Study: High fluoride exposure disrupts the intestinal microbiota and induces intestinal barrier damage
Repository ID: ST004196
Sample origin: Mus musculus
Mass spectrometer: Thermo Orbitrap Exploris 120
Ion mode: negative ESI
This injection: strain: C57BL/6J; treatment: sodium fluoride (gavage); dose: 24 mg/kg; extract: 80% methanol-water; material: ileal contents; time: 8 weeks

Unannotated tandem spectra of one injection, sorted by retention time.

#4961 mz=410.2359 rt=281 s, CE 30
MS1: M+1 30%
96.960: 5, 330.237: 1, 410.238: 100

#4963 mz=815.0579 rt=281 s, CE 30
405.263: 58, 406.267: 61, 407.278: 100, 408.282: 7

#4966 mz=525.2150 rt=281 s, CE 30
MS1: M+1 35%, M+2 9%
78.959: 13, 96.960: 3, 116.928: 44, 152.995: 100, 153.999: 6, 171.006: 3, 437.266: 32, 438.270: 19

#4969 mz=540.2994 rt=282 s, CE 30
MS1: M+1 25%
60.034: 4, 540.298: 100

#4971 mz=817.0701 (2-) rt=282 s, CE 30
406.267: 5, 407.278: 100, 408.282: 97, 409.285: 11

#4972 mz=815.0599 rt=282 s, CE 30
405.263: 38, 406.267: 43, 407.278: 100, 408.282: 6

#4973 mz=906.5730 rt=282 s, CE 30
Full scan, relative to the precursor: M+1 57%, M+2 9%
498.288: 100, 499.292: 17, 500.290: 7

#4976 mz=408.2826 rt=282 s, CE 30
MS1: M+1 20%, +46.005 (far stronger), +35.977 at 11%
96.960: 2, 408.281: 100

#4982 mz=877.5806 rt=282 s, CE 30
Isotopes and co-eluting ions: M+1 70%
469.224: 4, 471.239: 16, 471.311: 100, 472.315: 6

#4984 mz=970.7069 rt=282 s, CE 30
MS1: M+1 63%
924.699: 100, 925.704: 11

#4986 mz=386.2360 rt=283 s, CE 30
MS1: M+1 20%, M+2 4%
386.106: 1, 386.132: 1, 386.235: 100, 386.368: 1

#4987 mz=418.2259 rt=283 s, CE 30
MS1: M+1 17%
79.957: 1, 418.226: 100

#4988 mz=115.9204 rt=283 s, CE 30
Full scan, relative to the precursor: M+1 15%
99.926: 5, 115.920: 100

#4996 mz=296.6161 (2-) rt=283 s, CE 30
96.960: 3, 296.616: 100, 496.273: 3, 497.280: 1

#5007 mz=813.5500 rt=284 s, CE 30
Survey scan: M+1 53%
405.263: 100, 406.267: 8, 407.279: 45

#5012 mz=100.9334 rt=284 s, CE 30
73.029: 1, 100.933: 100

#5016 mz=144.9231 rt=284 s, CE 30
100.933: 100

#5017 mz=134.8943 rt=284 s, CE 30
134.866: 5, 134.894: 100, 134.921: 1

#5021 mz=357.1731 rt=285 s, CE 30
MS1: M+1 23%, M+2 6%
79.957: 100, 80.965: 3, 357.173: 58

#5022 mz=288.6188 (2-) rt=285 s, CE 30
79.957: 1, 96.960: 3, 288.619: 100, 480.279: 2, 481.282: 1

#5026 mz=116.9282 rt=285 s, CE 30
73.029: 1, 99.926: 1, 116.928: 100

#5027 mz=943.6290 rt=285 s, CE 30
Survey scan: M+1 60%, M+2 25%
471.310: 100, 472.313: 6

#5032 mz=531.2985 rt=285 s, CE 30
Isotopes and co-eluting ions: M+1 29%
59.034: 4, 531.297: 100

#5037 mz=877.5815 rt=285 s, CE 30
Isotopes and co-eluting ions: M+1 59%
471.310: 100, 472.313: 56

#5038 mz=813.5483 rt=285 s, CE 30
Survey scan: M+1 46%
405.263: 100, 406.267: 35, 407.277: 74, 408.282: 4

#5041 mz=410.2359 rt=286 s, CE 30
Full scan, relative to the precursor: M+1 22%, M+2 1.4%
96.960: 4, 330.237: 1, 410.238: 100

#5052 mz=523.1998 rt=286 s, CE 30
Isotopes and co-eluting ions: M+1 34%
78.959: 15, 96.960: 25, 114.934: 4, 116.928: 34, 152.996: 100, 171.007: 5, 437.266: 48, 442.299: 3, 443.303: 6, 487.301: 3

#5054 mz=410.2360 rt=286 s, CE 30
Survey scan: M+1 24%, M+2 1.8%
79.957: 9, 80.965: 3, 96.960: 21, 98.956: 27, 98.964: 5, 124.007: 3, 149.134: 1, 207.995: 6, 313.219: 2, 329.234: 7, 331.235: 6, 410.237: 100

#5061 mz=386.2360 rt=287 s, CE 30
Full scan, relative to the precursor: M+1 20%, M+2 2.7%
386.105: 1, 386.235: 100, 386.337: 1, 386.367: 1

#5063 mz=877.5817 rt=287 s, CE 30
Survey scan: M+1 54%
471.310: 100, 472.314: 25, 473.318: 11
